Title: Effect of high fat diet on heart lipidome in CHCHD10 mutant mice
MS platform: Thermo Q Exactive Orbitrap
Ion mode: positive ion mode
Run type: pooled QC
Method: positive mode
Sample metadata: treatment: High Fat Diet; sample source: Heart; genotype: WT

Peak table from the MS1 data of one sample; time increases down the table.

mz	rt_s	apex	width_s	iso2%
542.352	140	4.9e5	5	-
1123.403	142	5.5e5	5	-
1047.968	142	4.2e5	6	-
1047.767	142	4.0e5	5	-
1123.604	143	4.3e5	7	-
1123.203	144	4.1e5	7	-
399.144	150	9.9e5	80	-
358.258	152	3.5e6	9	-
314.232	154	1.2e6	10	2
316.248	161	8.9e5	9	-
384.273	166	4.8e6	8	-
385.277	167	1.1e6	8	-
478.196	168	6.2e5	15	-
368.279	177	1.7e6	8	-
369.282	178	4.0e5	8	-
388.305	180	3.9e5	7	-
583.254	191	1.4e6	10	8
416.257	193	1.3e6	8	6
342.263	194	2.4e6	9	-
415.218	195	3.8e5	4	-
368.278	196	1.6e6	12	-
376.226	196	6.0e5	10	-
366.263	196	5.7e5	9	-
398.240	197	5.3e5	7	-
789.464	198	7.2e5	4	-
491.394	198	6.0e5	8	-
421.316	198	8.6e6	8	3
768.535	198	3.3e6	7	-
327.007	198	2.7e6	9	110
751.509	198	1.5e6	4	-
414.214	198	1.2e6	9	-
331.001	198	1.0e6	8	-
852.629	198	5.1e5	7	-
435.332	198	4.9e5	8	-
369.282	198	4.9e5	8	-
419.300	199	4.6e5	3	-
394.268	199	2.2e6	8	-
393.258	199	1.0e6	10	-
376.238	200	1.2e6	9	-
505.410	200	6.0e5	8	-
393.264	200	5.8e5	3	-
451.353	200	4.9e5	8	-
356.278	201	4.6e5	8	-
382.294	202	3.8e5	6	-
412.304	205	9.2e6	11	-
344.279	207	5.3e6	8	3
582.246	210	8.5e5	11	-
583.254	212	4.7e6	11	-
605.236	212	4.1e5	10	-
343.295	214	5.4e5	8	-
302.214	217	8.9e5	9	-
390.311	218	5.9e5	13	-
389.308	220	4.1e6	13	-
288.252	222	3.4e6	8	2
488.313	225	3.9e5	8	-
425.148	225	1.1e6	7	7
432.250	226	1.1e6	8	5
518.262	226	4.3e5	8	3
387.192	226	3.2e6	7	3
438.320	234	5.2e5	26	-
394.295	236	1.3e6	8	5
429.265	239	9.7e5	8	-
416.336	242	6.3e5	7	-
368.279	243	1.3e6	9	-
392.253	249	1.8e6	7	-
493.374	249	1.2e6	7	5
416.326	249	6.8e5	12	-
396.310	250	5.5e6	7	4
583.254	256	1.8e6	8	8
385.273	256	4.7e5	10	-
592.263	257	4.6e5	9	-
570.281	258	3.3e6	9	-
566.323	258	9.7e5	8	-
479.324	258	5.3e5	9	-
478.321	260	1.5e6	9	-
442.341	263	4.1e5	12	-
370.294	263	4.8e6	9	3
542.323	264	8.3e5	10	6
621.302	266	6.7e6	8	7
643.284	266	3.0e6	9	7
638.328	266	1.6e6	7	9
659.256	266	8.5e5	9	14
484.362	266	5.7e5	10	-
442.352	266	4.0e5	7	-
361.273	267	8.1e6	8	3
603.291	267	2.5e6	8	7
464.336	267	1.2e6	9	6
665.266	267	6.0e5	9	-
298.273	268	8.3e5	7	-
546.281	268	4.6e5	8	-
280.263	269	1.0e6	7	-
597.302	274	6.0e5	8	8
337.273	274	1.0e6	8	3
490.352	278	7.6e5	8	8
468.308	282	1.5e6	8	5
468.368	284	1.3e6	7	7
518.323	285	5.3e6	8	5
288.253	285	7.9e6	7	2
310.234	285	2.5e6	7	2
326.208	285	5.1e5	7	-
396.310	287	5.0e6	9	4
567.286	289	4.8e5	9	-
565.269	295	9.5e5	10	-
314.304	295	5.3e5	7	-
337.273	297	2.0e6	8	-
466.352	297	1.1e6	17	-
509.286	297	7.7e5	7	-
531.269	297	5.3e5	7	-
476.277	299	4.5e5	8	-
490.290	299	3.9e5	11	-
472.341	300	8.7e5	7	-
844.596	300	4.2e5	6	-
468.307	301	7.3e6	8	-
550.326	301	1.8e6	7	-
1173.625	301	1.5e6	6	35
652.291	301	9.2e5	10	-
1035.638	301	6.7e5	6	-
688.293	301	5.7e5	7	-
1157.650	302	6.4e6	5	26
363.288	302	6.6e5	8	-
873.985	302	5.0e5	7	-
699.407	302	2.0e6	7	-
983.665	302	8.6e5	8	-
587.312	302	7.1e5	7	-
667.254	302	4.4e5	6	-
623.316	303	5.8e5	6	-
422.325	303	4.2e6	9	-
710.276	303	9.2e5	10	-
653.293	303	5.5e5	7	-
303.646	304	4.1e5	7	-
658.307	304	6.3e5	10	-
675.297	304	5.4e5	4	-
460.362	305	8.8e5	7	-
704.262	305	5.3e5	7	-
800.569	306	7.8e5	8	-
572.296	308	7.7e5	6	-
756.544	309	1.1e6	9	-
655.315	309	4.7e5	6	-
509.286	310	7.9e5	10	-
531.269	310	4.9e5	4	-
712.518	312	1.4e6	9	-
340.320	312	1.2e6	8	-
332.330	312	1.1e6	8	-
491.275	312	6.4e5	8	-
699.408	312	5.2e5	8	-
1093.620	314	5.4e6	8	22
1135.668	314	2.9e6	6	29
1115.603	314	1.7e6	7	-
1109.650	314	1.6e6	11	-
1133.651	314	1.5e6	7	-
385.272	315	8.1e6	8	5
596.333	315	6.6e6	8	5
1091.604	315	4.6e6	8	-
564.248	315	4.4e6	10	5
1073.557	315	2.5e6	8	-
675.406	315	1.5e6	8	-
1037.654	315	1.2e6	7	-
1107.575	315	1.1e6	5	-
570.256	316	1.0e6	11	-
668.493	318	2.4e6	8	-
567.286	318	1.1e6	7	-
516.305	319	1.2e6	16	-
486.378	319	1.0e6	13	-
613.325	319	7.7e5	8	-
532.279	319	7.6e5	8	-
624.465	320	1.9e6	7	-
559.297	322	5.3e6	9	-
1061.650	322	4.0e6	7	-
1067.603	322	2.7e6	10	-
1085.650	322	1.6e6	7	-
560.291	322	1.5e6	9	-
961.682	322	1.4e6	7	-
1013.653	322	1.2e6	7	-
1045.622	323	4.8e6	10	24
502.326	323	2.5e6	7	-
512.334	323	9.2e5	7	-
666.476	323	6.5e5	8	-
386.325	323	6.2e5	7	-
652.412	323	4.6e5	7	-
1089.683	325	8.0e6	7	21
592.336	325	5.7e6	8	10
1021.622	325	3.0e6	7	-
1113.683	325	2.6e6	7	-
580.439	325	1.2e6	8	-
492.367	325	1.1e6	11	-
1139.700	325	1.1e6	4	-
1095.639	325	9.4e5	8	-
482.323	325	8.6e5	6	-
399.249	325	6.8e5	7	-
1137.684	325	6.1e5	6	-
361.272	326	5.4e6	7	-
610.348	326	4.4e6	7	-
608.310	326	3.6e6	8	19
1027.575	326	2.7e6	6	-
1003.575	326	2.3e6	6	-
366.335	326	1.8e6	7	-
1071.636	326	1.5e6	6	-
1043.604	326	1.3e6	6	-
544.294	326	1.1e6	6	-
1049.556	326	6.8e5	7	-
622.451	326	6.4e5	8	-
554.286	328	6.7e6	7	11
524.273	328	6.4e6	8	-
572.333	328	4.0e6	8	-
540.248	328	2.0e6	7	-
452.275	328	1.2e6	8	-
536.415	328	1.1e6	7	-
1025.557	328	8.8e5	6	-
546.256	328	6.2e5	7	-
900.797	330	7.5e5	7	-
316.247	330	6.1e5	6	-
655.314	330	5.4e5	6	-
578.425	330	5.3e5	14	-
326.377	330	3.9e5	11	-
282.278	332	7.1e6	8	-
300.289	332	5.5e6	7	-
786.597	332	1.7e6	8	-
758.567	332	1.6e6	7	-
639.342	332	1.4e6	8	-
782.567	332	1.1e6	10	-
902.813	332	1.1e6	7	-
788.613	332	1.1e6	6	-
876.798	332	1.0e6	25	-
874.783	332	8.9e5	7	-
760.581	332	7.3e5	6	-
834.599	332	6.7e5	6	-
979.575	332	4.1e5	6	-
848.767	332	3.9e5	10	-
997.621	333	1.6e6	6	-
593.300	333	1.2e6	10	-
862.553	333	9.4e5	6	-
573.302	333	6.6e5	7	-
766.529	333	3.9e5	10	-
534.398	333	3.9e5	7	-
389.111	333	3.8e5	10	-
303.231	334	4.1e6	9	-
1061.651	334	3.0e6	6	-
337.273	334	2.4e6	9	-
548.333	334	1.0e6	7	-
651.407	334	9.5e5	9	-
1047.636	334	8.7e5	8	-
1019.605	334	8.7e5	4	-
627.298	334	5.1e5	10	-
675.443	334	4.4e5	7	-
987.697	334	4.0e5	6	-
528.307	336	7.0e6	7	5
470.384	336	3.8e6	8	-
586.348	336	1.9e6	7	-
598.348	336	1.6e6	6	-
430.352	336	9.4e5	13	-
550.288	336	8.5e5	7	-
604.290	336	6.3e5	9	-
387.289	336	5.4e5	7	-
450.357	337	2.9e6	8	-
295.226	337	5.7e5	15	-
512.394	337	4.9e5	10	-
482.323	339	6.0e6	8	-
530.286	339	1.9e6	8	-
569.302	339	1.2e6	10	-
591.284	339	4.0e5	6	-
284.330	340	2.8e6	8	-
481.270	340	7.0e5	7	-
459.287	340	6.7e5	7	-
474.357	340	5.7e5	11	-
329.225	340	4.1e5	7	-
497.243	340	3.9e5	4	-
581.307	341	1.4e6	7	-
599.318	341	8.7e5	7	-
621.300	341	4.3e5	7	-
665.358	341	4.1e5	9	-
608.310	343	5.7e6	7	-
584.310	343	2.0e6	7	10
1139.701	343	6.7e5	7	-
1115.700	343	5.8e5	6	-
758.027	343	4.3e5	6	-
704.488	343	3.9e5	7	-
844.597	343	3.9e5	7	-
339.288	344	4.9e6	9	2
500.274	344	3.3e6	9	-
562.349	344	2.2e6	9	9
298.346	344	1.5e6	9	-
511.302	344	1.2e6	9	-
533.284	344	1.2e6	9	-
516.249	344	7.7e5	7	-
618.351	344	5.7e5	6	-
522.256	344	5.4e5	9	-
493.291	344	4.6e5	9	-
612.365	344	4.4e5	6	-
955.574	344	4.3e5	4	-
634.450	344	4.0e5	10	-
596.369	346	7.1e6	9	8
645.332	346	1.0e6	9	-
556.302	346	9.1e5	7	-
800.571	346	7.4e5	9	-
496.399	346	5.4e5	7	-
664.429	346	4.1e5	7	-
313.273	347	6.2e6	7	-
467.276	347	6.1e6	7	4
449.265	347	3.0e6	7	5
523.243	347	1.0e6	7	-
494.383	347	1.0e6	12	-
456.367	347	5.9e5	13	-
984.552	347	4.1e5	6	-
506.287	347	3.8e5	7	-
485.286	349	6.9e6	9	5
508.339	349	5.6e6	10	5
507.268	349	4.4e6	9	5
756.544	349	1.2e6	7	-
595.316	349	1.1e6	12	-
529.251	349	9.6e5	9	-
515.383	349	8.2e5	9	-
991.546	349	4.4e5	6	-
531.345	349	4.1e5	12	-
553.327	350	5.5e5	13	-
302.304	351	3.8e6	9	-
284.294	351	9.3e5	9	-
598.349	351	6.0e5	9	-
550.289	353	4.9e6	7	6
712.518	353	1.6e6	9	10
504.307	353	1.2e6	9	-
504.343	354	1.6e6	7	-
566.263	354	1.2e6	7	-
387.288	354	1.2e6	9	-
412.341	354	9.6e5	10	-
572.271	354	8.7e5	9	-
493.291	354	4.4e5	9	-
372.346	354	3.8e5	7	-
534.294	356	6.1e6	7	-
476.372	356	3.3e6	7	6
342.336	356	2.8e6	9	-
668.493	356	2.6e6	7	9
365.304	356	7.9e5	7	-
991.669	356	7.0e5	6	-
270.315	357	3.0e6	10	-
478.327	357	5.1e5	9	-
776.571	357	4.3e5	11	-
450.357	359	8.1e6	10	6
319.223	359	6.9e5	10	-
297.242	359	5.7e5	17	-
621.332	359	5.1e5	7	-
329.210	359	5.0e5	7	-
624.466	360	2.1e6	8	-
256.299	360	9.1e5	7	-
506.359	360	7.3e5	7	-
483.285	360	4.7e5	6	-
594.352	362	3.6e6	8	17
610.326	362	1.7e6	8	56
610.369	362	6.9e5	9	37
732.544	362	5.1e5	8	-
316.284	362	4.0e5	6	-
438.357	363	6.4e5	9	-
360.361	363	3.9e5	7	-
368.351	364	6.0e6	8	-
580.440	364	1.7e6	8	-
551.380	364	1.5e6	6	-
688.519	364	7.8e5	6	-
629.314	364	7.5e5	6	-
556.302	364	5.3e5	6	-
1065.683	366	4.1e6	6	-
1093.716	366	7.2e5	10	-
1081.651	366	6.8e5	10	-
504.342	367	2.0e6	8	-
502.388	367	5.5e5	4	-
1039.666	369	9.2e6	7	26
1055.641	369	2.0e6	8	-
580.360	369	2.0e6	13	-
462.296	369	1.8e6	7	-
1026.658	369	1.7e6	8	-
536.415	369	1.3e6	8	-
1023.637	369	5.5e5	11	-
1029.625	370	6.5e6	8	40
478.327	370	5.7e6	10	-
939.698	370	3.1e6	8	-
765.985	370	2.4e6	7	-
515.312	370	2.3e6	8	-
1067.699	370	1.8e6	10	-
762.977	370	1.6e6	7	-
1002.656	370	1.2e6	6	-
526.429	370	8.1e5	14	-
1014.153	371	3.9e6	6	-
580.291	371	1.0e6	8	-
644.494	371	7.9e5	8	-
496.052	371	4.5e5	7	-
965.714	373	3.8e6	6	16
947.703	373	1.7e6	8	-
414.357	373	1.3e6	13	-
496.633	373	5.6e5	8	-
530.323	374	3.6e6	8	-
586.307	374	1.4e6	11	-
594.374	376	1.6e6	13	-
627.407	376	1.1e6	13	-
1046.711	377	6.4e6	7	18
1023.723	377	1.3e6	6	-
567.354	378	8.7e6	11	10
1072.727	378	4.6e6	7	20
1049.738	378	1.9e6	7	-
488.354	378	1.9e6	9	-
1076.761	378	1.7e6	7	-
1079.771	378	1.7e6	6	-
511.387	378	1.5e6	7	-
